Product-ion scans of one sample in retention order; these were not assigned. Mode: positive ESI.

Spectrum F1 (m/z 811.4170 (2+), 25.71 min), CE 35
mz,Height (%)
666.4611,11
679.9379,21
680.5970,35
723.0273,12
736.9330,100
788.5598,14
793.6611,10
1164.5062,9
1165.5415,16
1222.5354,8

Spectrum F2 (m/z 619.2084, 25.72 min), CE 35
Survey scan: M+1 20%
mz,Height (%)
295.1526,68
308.2766,45
347.3099,47
516.4240,50
519.3776,70
533.0479,60
536.9976,62
554.9112,75
587.0433,100
601.2770,60

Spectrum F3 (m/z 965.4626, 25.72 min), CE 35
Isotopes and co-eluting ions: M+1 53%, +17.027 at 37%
mz,Height (%)
632.6620,37
638.3992,56
766.4600,30
789.0117,61
803.3379,100
804.2261,36
903.2142,30
910.9976,68
947.2224,36
949.3132,51

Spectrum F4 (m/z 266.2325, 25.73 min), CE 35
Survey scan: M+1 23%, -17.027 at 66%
mz,Height (%)
166.0526,10
167.0636,6
201.9906,57
222.0432,20
223.0750,8
238.0138,100
239.1797,5
247.9141,7
249.0775,26
257.7486,65

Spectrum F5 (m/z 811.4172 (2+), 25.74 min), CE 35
mz,Height (%)
666.2669,11
680.2353,49
680.9501,15
723.0131,17
736.4180,25
737.0627,100
788.3018,16
793.7028,8
1164.5134,8
1165.4904,19

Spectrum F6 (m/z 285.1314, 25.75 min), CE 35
mz,Height (%)
147.0816,100
148.0530,95

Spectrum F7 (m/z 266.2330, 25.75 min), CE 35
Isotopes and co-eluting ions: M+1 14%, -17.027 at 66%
mz,Height (%)
166.0950,11
167.0982,7
174.1583,8
202.0548,60
222.2210,18
223.0539,11
238.0470,100
248.0984,6
249.1646,16
257.9118,87

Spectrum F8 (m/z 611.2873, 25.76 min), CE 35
mz,Height (%)
195.0714,14
397.1699,41
398.2310,64
399.2139,84
438.2415,14
448.1557,18
449.2205,68
450.2609,100
579.2930,42
593.3446,28

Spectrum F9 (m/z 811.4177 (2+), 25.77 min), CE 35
mz,Height (%)
666.2702,16
680.2625,51
680.9584,15
722.8196,14
736.7867,100
737.4620,27
788.5526,23
793.7006,11
1164.6302,11
1165.5627,17

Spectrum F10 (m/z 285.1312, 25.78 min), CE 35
mz,Height (%)
147.0555,100
148.0446,96

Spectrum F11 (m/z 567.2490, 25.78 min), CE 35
mz,Height (%)
284.1891,100
531.2800,7
538.5117,4
548.7217,24
549.4290,16

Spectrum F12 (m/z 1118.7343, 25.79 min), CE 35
mz,Height (%)
769.7075,41
794.3718,57
817.3901,45
868.4100,18
955.5250,100
956.3463,57
960.4812,28
987.0195,21
1082.2153,19
1086.9579,55

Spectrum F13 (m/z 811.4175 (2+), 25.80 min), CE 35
mz,Height (%)
666.2796,12
680.3882,51
723.0203,9
736.9648,100
788.3301,14
789.0821,7
793.5915,7
1066.4788,6
1165.5509,15
1222.5134,7

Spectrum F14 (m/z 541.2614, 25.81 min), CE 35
mz,Height (%)
404.8353,10
453.7130,7
456.1554,10
474.8605,8
481.9677,11
483.9968,10
491.4636,100
497.7039,21
509.7198,65
525.5495,52

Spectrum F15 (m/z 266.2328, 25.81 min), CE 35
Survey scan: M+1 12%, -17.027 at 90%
mz,Height (%)
166.0910,5
173.9861,4
201.9884,30
222.1551,14
237.9399,57
249.1945,19
257.8281,100

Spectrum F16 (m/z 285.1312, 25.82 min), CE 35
mz,Height (%)
147.0383,100
148.0534,99

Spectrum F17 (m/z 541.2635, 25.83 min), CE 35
mz,Height (%)
404.8525,15
453.8879,10
456.1638,12
483.8675,7
491.3779,100
497.7037,23
509.6897,66
523.0751,8
525.6602,44
529.1439,8

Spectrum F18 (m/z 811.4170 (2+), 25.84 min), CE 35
mz,Height (%)
666.5019,13
680.3884,67
722.9958,17
728.1870,8
736.7861,100
737.4694,31
788.5018,22
793.6407,10
1164.6919,9
1165.5789,18

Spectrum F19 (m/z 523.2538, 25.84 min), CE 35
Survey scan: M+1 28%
mz,Height (%)
173.2258,10
215.2629,8
257.2002,14
275.2446,100
443.2103,4
461.0844,8
487.1619,10
505.1456,22

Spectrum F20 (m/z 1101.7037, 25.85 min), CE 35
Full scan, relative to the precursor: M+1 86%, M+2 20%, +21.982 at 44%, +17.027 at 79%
mz,Height (%)
485.2623,13
486.2479,29
608.3730,16
647.3652,31
648.2281,30
665.2311,99
666.3289,100
892.6361,15
1044.3448,43
1084.5400,42

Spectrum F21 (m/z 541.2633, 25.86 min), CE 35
mz,Height (%)
404.8588,16
453.8161,13
456.2432,9
474.9395,10
482.1782,12
491.3680,100
497.8706,44
509.6644,86
524.9609,12
525.7695,48

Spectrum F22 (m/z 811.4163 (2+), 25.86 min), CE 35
mz,Height (%)
666.2520,9
679.9243,12
680.5281,36
722.9805,16
736.9245,100
788.4749,22
794.0518,7
1164.5535,7
1165.5479,16
1222.5112,7

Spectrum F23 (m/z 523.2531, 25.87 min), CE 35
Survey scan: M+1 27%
mz,Height (%)
159.0648,4
201.1638,4
215.2605,6
239.1859,5
257.1376,15
275.2498,100
443.2491,6
461.1555,7
487.1823,9
505.0165,24

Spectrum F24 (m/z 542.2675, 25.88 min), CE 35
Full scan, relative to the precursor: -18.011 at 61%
mz,Height (%)
471.2078,14
491.7885,78
492.5455,50
498.5244,33
505.0118,18
506.1767,25
510.2221,100
511.4013,15
524.4366,26
526.8534,91

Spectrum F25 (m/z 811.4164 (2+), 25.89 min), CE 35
mz,Height (%)
666.1989,11
680.2217,44
680.9376,21
722.7471,9
736.7689,100
737.4671,34
788.5215,23
793.5899,11
1164.4910,9
1165.4879,17

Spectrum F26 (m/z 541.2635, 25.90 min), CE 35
mz,Height (%)
404.8325,9
456.1885,8
474.7593,10
481.9280,6
483.7931,6
491.2849,100
497.8688,31
509.6750,56
525.6113,48
529.2261,7

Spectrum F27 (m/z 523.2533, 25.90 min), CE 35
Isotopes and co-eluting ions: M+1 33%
mz,Height (%)
173.1336,8
201.2517,7
257.1343,13
275.1470,100
361.2175,16
443.2803,6
461.1281,6
487.2164,11
504.4358,7
505.1785,19

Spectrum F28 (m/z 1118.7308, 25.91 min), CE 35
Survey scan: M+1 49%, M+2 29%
mz,Height (%)
839.9683,71
872.3745,40
1100.4136,98
1101.8464,100

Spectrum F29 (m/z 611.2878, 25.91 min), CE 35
mz,Height (%)
195.0818,15
397.2324,39
398.2947,64
399.2744,95
438.3229,14
448.2209,21
449.2485,62
450.2549,100
579.2820,45
593.3217,33

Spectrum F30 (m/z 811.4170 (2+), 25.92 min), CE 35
mz,Height (%)
666.4755,13
680.2203,41
680.9731,21
722.7881,10
736.7496,100
737.4078,32
788.3344,19
789.0764,10
793.6361,9
1165.5369,20

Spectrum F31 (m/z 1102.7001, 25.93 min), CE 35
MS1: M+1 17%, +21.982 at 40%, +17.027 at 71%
mz,Height (%)
485.3109,16
486.3516,15
487.2925,7
647.2588,18
648.3599,32
665.2528,87
666.3276,100
893.4376,6
1044.3594,29
1084.6074,40

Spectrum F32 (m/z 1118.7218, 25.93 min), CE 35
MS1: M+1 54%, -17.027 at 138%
mz,Height (%)
785.5580,82
906.1865,60
916.0433,49
926.4606,11
938.1892,20
956.3746,75
1074.0718,43
1096.8778,100
1100.3237,51
1101.8501,63

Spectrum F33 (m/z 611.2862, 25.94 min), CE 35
mz,Height (%)
195.1995,13
397.2403,42
398.2362,60
399.2328,77
438.2915,12
448.2084,19
449.2687,62
450.2365,100
579.1655,45
593.2983,31

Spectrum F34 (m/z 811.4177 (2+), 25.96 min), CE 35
mz,Height (%)
666.3237,14
680.2216,52
681.0031,17
722.8695,13
736.7623,100
737.4747,37
788.4775,22
793.5989,12
1165.5222,19
1222.5927,12

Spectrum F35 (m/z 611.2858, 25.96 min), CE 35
mz,Height (%)
195.0674,13
196.0871,11
397.2084,31
398.2774,61
399.2695,88
448.1763,21
449.1957,66
450.1935,100
579.3520,44
593.3487,25

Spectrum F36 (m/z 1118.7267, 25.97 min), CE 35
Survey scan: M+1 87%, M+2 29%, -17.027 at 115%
mz,Height (%)
483.3923,42
559.4341,30
610.0739,71
818.6245,36
938.3530,21
956.8035,37
1058.5710,45
1077.7334,100

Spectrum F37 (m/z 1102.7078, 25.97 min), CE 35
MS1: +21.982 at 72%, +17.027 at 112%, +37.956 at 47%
mz,Height (%)
485.3046,11
486.2711,13
607.3811,6
647.2906,17
648.3743,24
665.2198,60
666.2507,100
892.5214,11
1044.5266,26
1084.5183,49

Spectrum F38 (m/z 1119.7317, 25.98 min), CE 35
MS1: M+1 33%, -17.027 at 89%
mz,Height (%)
465.2438,63
733.2952,72
865.4005,40
887.9274,30
939.4667,54
1072.8015,43
1074.3179,12
1075.2943,100

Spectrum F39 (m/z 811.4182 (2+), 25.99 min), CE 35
mz,Height (%)
666.3820,10
680.4008,61
722.7598,10
736.7640,100
737.5602,34
788.5457,25
1164.5034,9
1165.4744,19
1166.4126,7
1222.5599,7

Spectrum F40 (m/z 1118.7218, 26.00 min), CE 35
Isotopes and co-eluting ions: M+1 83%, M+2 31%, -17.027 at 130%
mz,Height (%)
479.0501,34
663.7689,28
713.2786,100
747.1545,52
850.0760,26
851.5183,50
876.5615,49
1028.3474,33
1074.6887,40
1100.5540,13

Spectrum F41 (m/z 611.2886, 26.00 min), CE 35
mz,Height (%)
367.2620,14
397.2275,40
398.2273,65
399.2331,91
438.1877,17
448.2143,17
449.2223,59
450.2025,100
579.2562,48
593.2487,29

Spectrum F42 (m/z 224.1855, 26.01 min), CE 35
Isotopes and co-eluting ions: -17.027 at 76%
mz,Height (%)
154.1084,8
161.1405,6
178.1112,9
183.0495,27
188.0151,8
196.0175,7
197.1536,7
206.1827,10
207.1106,100
208.1164,56

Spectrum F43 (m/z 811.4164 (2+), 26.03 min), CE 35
mz,Height (%)
666.5875,10
680.2202,48
680.9680,21
723.1003,15
736.7603,100
737.5753,38
788.5092,23
1066.4712,11
1164.4882,10
1165.5031,22

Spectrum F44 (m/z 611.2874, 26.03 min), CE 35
mz,Height (%)
195.1101,16
367.2392,11
397.2678,27
398.2816,68
399.2476,85
448.1649,17
449.2077,71
450.2158,100
579.3016,45
593.2972,25

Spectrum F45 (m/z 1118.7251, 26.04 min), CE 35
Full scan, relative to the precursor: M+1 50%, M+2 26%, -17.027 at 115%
mz,Height (%)
388.1488,38
595.7886,43
600.7848,51
679.4134,24
742.3777,100
776.0189,24
874.9115,30
937.0078,86
942.7672,22
1058.4962,29

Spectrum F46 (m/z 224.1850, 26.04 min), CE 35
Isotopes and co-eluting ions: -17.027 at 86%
mz,Height (%)
159.0693,4
161.0368,14
181.9959,5
182.9238,9
197.1347,6
207.1798,100
208.0800,45

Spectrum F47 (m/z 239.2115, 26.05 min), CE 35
mz,Height (%)
133.0931,34
138.9116,9
169.1673,8
170.8746,18
177.0779,20
193.1932,22
197.2106,34
203.1223,11
211.1920,24
221.1887,100

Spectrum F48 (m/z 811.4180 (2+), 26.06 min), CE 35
mz,Height (%)
666.1593,15
679.8497,9
680.4838,53
722.7563,10
736.4476,28
737.0567,100
788.2775,15
788.9076,9
793.6061,13
1165.5054,18

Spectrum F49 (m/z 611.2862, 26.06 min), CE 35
mz,Height (%)
195.1204,13
370.2607,11
397.1627,32
398.2410,61
399.2408,88
448.1872,20
449.2243,59
450.2303,100
579.3990,39
593.2875,24

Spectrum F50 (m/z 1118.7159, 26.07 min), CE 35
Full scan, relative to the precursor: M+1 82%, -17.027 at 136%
mz,Height (%)
463.2825,11
656.5168,22
666.1954,58
870.6575,63
939.6073,12
957.0328,79
1052.4733,100
1087.7141,99
1099.9078,29

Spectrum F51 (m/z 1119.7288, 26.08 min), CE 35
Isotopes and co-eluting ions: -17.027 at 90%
mz,Height (%)
650.3576,84
1101.4722,100

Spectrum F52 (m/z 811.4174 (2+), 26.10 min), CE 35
mz,Height (%)
666.5302,10
679.7606,9
680.4724,42
722.9012,16
736.9002,100
788.4761,16
793.9119,5
1164.4906,8
1165.5459,16
1222.5552,7

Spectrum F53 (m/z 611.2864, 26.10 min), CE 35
mz,Height (%)
195.0927,13
397.2101,34
398.3458,63
399.2854,79
438.2032,11
448.2719,17
449.2495,57
450.2386,100
579.3359,39
593.3317,25

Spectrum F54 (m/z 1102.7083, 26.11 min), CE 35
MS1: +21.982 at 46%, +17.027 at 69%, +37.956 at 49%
mz,Height (%)
485.1711,11
486.2627,28
608.3741,13
647.2826,16
648.3339,27
665.2121,70
666.2723,100
892.5217,18
1044.3828,24
1084.5464,51

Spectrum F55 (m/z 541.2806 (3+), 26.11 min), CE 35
mz,Height (%)
491.2993,12
509.6753,7
525.7651,7
680.0389,5
736.4662,100

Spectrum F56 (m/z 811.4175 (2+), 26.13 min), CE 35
mz,Height (%)
666.4575,18
679.9101,12
680.5490,37
722.9702,14
728.3115,6
736.8148,100
737.5209,22
788.5446,23
793.6686,9
1165.5493,14

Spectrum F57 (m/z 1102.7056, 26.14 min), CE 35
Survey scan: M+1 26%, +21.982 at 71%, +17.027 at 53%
mz,Height (%)
485.1743,12
486.3117,17
608.2511,13
647.2342,27
648.2337,24
665.2379,78
666.3063,100
892.3851,13
1044.5144,25
1084.5762,41

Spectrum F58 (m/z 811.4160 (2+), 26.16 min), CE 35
mz,Height (%)
666.4457,14
680.2850,51
680.8984,16
722.7977,14
736.7372,100
737.4310,39
788.3565,21
789.1349,10
793.6292,11
1165.4890,21

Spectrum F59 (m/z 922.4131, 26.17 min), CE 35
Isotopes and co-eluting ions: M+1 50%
mz,Height (%)
321.1830,67
579.6553,48
598.5980,69
790.8443,53
804.1879,58
830.4402,100
877.4852,86
881.7444,51
904.3305,61
905.2363,96

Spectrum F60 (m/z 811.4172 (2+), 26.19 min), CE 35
mz,Height (%)
666.2116,9
680.3536,54
723.0379,15
736.7512,100
737.4573,27
788.5329,20
794.0402,8
1164.6591,9
1165.5490,18
1222.5411,7

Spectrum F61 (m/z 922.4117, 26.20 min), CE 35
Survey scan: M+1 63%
mz,Height (%)
598.0750,46
677.8693,46
760.2404,50
763.6609,46
768.0883,41
790.2234,100
791.0932,33
894.8379,54
896.1093,41
901.2189,77

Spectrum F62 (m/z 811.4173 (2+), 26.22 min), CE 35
mz,Height (%)
666.2501,11
680.2382,38
681.0105,12
722.9942,11
736.9227,100
788.3690,9
789.0544,7
793.6396,8
1165.5291,15
1222.5480,6

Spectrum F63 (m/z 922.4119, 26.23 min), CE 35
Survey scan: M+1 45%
mz,Height (%)
303.2035,41
584.9565,24
678.1835,27
679.1221,54
739.5397,22
790.1022,100
791.1238,20
863.6149,44
904.4652,46
905.5273,34

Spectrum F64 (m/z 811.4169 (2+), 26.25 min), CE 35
mz,Height (%)
666.2122,10
679.8683,11
680.5819,45
722.7865,10
736.9227,100
788.3599,15
1066.4790,8
1164.4971,7
1165.4879,17
1222.5774,8

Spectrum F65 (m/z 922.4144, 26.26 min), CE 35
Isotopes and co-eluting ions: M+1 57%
mz,Height (%)
598.3333,45
626.4053,24
678.1786,100
678.8990,52
767.6809,59
779.4229,33
790.0705,71
808.1544,42
831.9289,75
903.5404,37

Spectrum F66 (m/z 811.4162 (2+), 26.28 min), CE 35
mz,Height (%)
666.1201,13
679.8958,17
680.5612,48
723.0007,15
736.4429,20
737.0433,100
788.4963,23
793.7000,11
1164.4832,11
1165.5344,21

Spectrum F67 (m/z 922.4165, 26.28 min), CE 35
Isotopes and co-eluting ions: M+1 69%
mz,Height (%)
492.9846,31
506.1837,18
580.5547,18
789.9282,90
816.2311,24
825.0655,40
831.1550,34
832.5006,100
834.2054,20
861.9924,22

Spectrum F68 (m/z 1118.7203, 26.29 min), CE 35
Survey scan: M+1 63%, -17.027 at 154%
mz,Height (%)
483.4509,20
954.4001,9
956.1337,64
989.1998,13
1095.9866,100
1100.5039,36

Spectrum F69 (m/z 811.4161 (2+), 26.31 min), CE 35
mz,Height (%)
666.4384,14
680.2239,55
680.9830,17
722.8334,13
736.7389,100
737.4728,34
788.6251,25
1164.5051,11
1165.4822,19
1222.5552,10

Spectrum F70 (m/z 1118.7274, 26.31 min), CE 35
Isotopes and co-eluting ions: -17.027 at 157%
mz,Height (%)
444.1916,88
583.5039,56
956.4525,16
1035.0396,100
1039.3434,16
1042.7043,31
1061.7729,20
1074.5659,58
1079.3230,25
1100.5049,60

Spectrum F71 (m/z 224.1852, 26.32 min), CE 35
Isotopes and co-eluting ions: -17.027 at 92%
mz,Height (%)
138.0607,4
154.1631,7
160.1469,5
178.1191,13
182.8246,27
189.0163,6
203.8212,4
207.1949,100
208.1148,57
215.2331,5

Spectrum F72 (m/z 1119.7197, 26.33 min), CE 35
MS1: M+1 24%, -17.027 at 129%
mz,Height (%)
627.4700,31
667.7865,32
825.1462,43
939.1587,14
972.6898,100
1047.4342,48
1075.0541,97
1091.6273,64

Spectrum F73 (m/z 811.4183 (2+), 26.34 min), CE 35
mz,Height (%)
666.1895,11
679.8453,11
680.4655,51
723.2264,14
736.8183,100
737.4691,33
788.4864,22
793.6283,10
1164.4374,10
1165.5239,21

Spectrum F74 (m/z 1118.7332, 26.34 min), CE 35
mz,Height (%)
680.4476,70
707.5760,97
778.2234,99
789.9544,100
794.6006,28
955.2798,84
1037.1204,90
1089.0645,95

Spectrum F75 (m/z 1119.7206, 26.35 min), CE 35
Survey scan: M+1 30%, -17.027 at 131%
mz,Height (%)
419.7585,37
463.1626,27
682.4335,26
794.6442,59
801.4955,73
861.3230,92
884.3600,43
922.2573,19
1059.3618,35
1101.6504,100

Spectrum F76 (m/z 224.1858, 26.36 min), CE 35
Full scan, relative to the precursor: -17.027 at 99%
mz,Height (%)
161.0136,10
178.0178,5
182.9819,26
187.9185,7
189.0346,6
193.0659,7
197.0430,10
205.9654,11
207.1141,100
208.0803,49

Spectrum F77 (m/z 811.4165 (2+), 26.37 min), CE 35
mz,Height (%)
666.3962,17
680.4017,69
722.9716,15
736.7745,100
737.5167,36
788.5268,24
793.6501,12
1164.5886,8
1165.5378,17
1222.5143,11

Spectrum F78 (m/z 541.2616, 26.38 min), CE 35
mz,Height (%)
456.2739,11
474.7556,9
481.7913,11
482.5348,7
491.3443,100
497.7554,32
509.6799,90
524.7582,7
525.7565,50
529.0497,6

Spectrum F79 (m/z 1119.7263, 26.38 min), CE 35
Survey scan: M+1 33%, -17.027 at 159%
mz,Height (%)
331.2988,24
605.4467,43
633.5909,45
795.4364,100
828.7114,98
906.1605,60
987.8198,42
1031.3246,28
1051.0483,96
1065.3982,77

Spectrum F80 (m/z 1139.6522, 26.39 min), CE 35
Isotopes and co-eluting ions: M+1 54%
mz,Height (%)
1010.5671,4
1081.5493,100
1121.5950,37

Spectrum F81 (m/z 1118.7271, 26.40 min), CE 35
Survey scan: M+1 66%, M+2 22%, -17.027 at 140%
mz,Height (%)
695.7347,69
773.5292,82
809.2515,52
919.6895,32
955.1049,90
956.3878,81
1041.5469,100

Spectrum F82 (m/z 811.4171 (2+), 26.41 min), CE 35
mz,Height (%)
666.1949,10
680.3521,46
722.8264,11
736.9245,100
788.3472,16
789.0821,8
793.4971,9
1164.5868,7
1165.5630,14
1222.5374,7

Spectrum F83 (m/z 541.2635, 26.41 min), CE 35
mz,Height (%)
404.9572,14
456.1873,11
474.9189,12
481.9149,13
491.4104,100
497.9260,25
509.7531,82
525.6815,58
529.3416,8
533.5900,6

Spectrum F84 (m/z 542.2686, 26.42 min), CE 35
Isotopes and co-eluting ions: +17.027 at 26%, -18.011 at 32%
mz,Height (%)
184.0703,7
483.0532,7
491.9550,100
492.7404,14
498.4298,14
499.3196,9
510.2711,32
511.0248,20
523.9662,16
526.8053,38

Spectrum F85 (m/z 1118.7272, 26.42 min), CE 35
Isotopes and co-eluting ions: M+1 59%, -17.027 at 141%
mz,Height (%)
663.8842,16
666.2785,48
919.7216,23
1047.4185,100

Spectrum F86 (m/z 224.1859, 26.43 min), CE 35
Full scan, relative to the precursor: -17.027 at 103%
mz,Height (%)
154.0849,5
183.0452,29
189.2091,6
199.0509,5
206.1228,7
207.1475,100
208.0589,36

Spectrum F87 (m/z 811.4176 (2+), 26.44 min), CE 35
mz,Height (%)
666.2128,17
680.3781,61
722.9633,16
736.7922,100
737.4767,29
788.4841,25
794.0931,10
1164.5801,8
1165.4709,19
1222.5381,9

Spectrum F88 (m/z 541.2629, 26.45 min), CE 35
mz,Height (%)
456.2396,7
457.2883,6
474.5025,7
481.9842,18
491.3265,100
497.6970,20
498.3307,6
509.6790,54
525.6891,47
529.1268,8

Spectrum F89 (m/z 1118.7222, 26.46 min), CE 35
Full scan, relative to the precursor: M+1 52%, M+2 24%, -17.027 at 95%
mz,Height (%)
563.2655,18
956.1305,61
964.8197,100
971.7875,35
1033.2051,90
1090.6720,20
1100.4800,46

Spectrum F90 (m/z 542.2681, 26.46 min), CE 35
mz,Height (%)
468.8904,12
475.0956,11
482.0858,14
492.2763,46
498.5577,11
510.5759,100
521.2764,9
524.0739,13
525.3683,10
526.5991,28

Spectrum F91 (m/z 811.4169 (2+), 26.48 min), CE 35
mz,Height (%)
666.3391,11
680.2507,43
680.9578,16
723.0556,17
736.9164,100
788.4935,20
793.3046,5
1164.5269,5
1165.6154,14
1222.5376,6

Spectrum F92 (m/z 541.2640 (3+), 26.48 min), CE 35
mz,Height (%)
491.3101,12
509.7705,8
525.5915,7
736.5202,100

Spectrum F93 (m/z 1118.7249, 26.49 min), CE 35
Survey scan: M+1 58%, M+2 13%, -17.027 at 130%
mz,Height (%)
665.8928,32
760.9510,77
793.0623,100
1058.1287,22
1082.2036,21
1100.9250,60

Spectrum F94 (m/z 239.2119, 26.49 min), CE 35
mz,Height (%)
113.1027,14
157.1759,16
167.0402,14
177.1456,20
183.2026,21
197.0608,35
203.1191,27
204.0527,12
218.2397,17
221.0971,100

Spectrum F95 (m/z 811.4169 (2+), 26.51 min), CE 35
mz,Height (%)
666.1849,10
680.2047,48
680.8831,10
722.7692,13
736.7928,100
737.4606,32
788.5011,25
1164.5735,10
1165.4885,17
1222.4518,8

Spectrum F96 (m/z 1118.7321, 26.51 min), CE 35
mz,Height (%)
455.0647,17
642.1969,17
682.4541,51
777.2130,66
796.4141,51
939.3466,100
943.0560,32
958.5713,48
1012.6018,21
1101.2285,82

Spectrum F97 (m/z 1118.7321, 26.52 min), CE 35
mz,Height (%)
682.5594,48
694.9762,24
724.6017,29
790.9867,24
820.4594,70
824.3307,26
829.7238,100
941.3950,74
956.6240,39
1100.5137,62

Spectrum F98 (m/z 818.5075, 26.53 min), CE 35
mz,Height (%)
666.0573,20
679.8004,27
680.4180,14
736.2701,46
736.9881,28
744.2205,16
777.8023,38
778.4145,23
786.6399,100
800.6844,13

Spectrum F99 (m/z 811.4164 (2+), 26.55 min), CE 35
mz,Height (%)
666.3525,16
680.2242,56
680.9821,15
722.8420,15
736.7884,100
737.4381,32
788.3000,14
789.0041,13
1165.5541,16
1222.6001,9

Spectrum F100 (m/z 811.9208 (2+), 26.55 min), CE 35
mz,Height (%)
666.2592,11
667.0139,11
680.1994,16
680.9301,42
723.5787,11
736.5931,29
737.4913,100
789.0020,28
1166.4750,14
1223.5133,10

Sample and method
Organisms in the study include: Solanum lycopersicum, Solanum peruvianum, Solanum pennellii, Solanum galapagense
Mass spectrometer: LTQ-FT (Thermo Fisher Scientific)
Sample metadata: cultivar: LA0372; tissue: fruit; organism: Solanum peruvianum
Project: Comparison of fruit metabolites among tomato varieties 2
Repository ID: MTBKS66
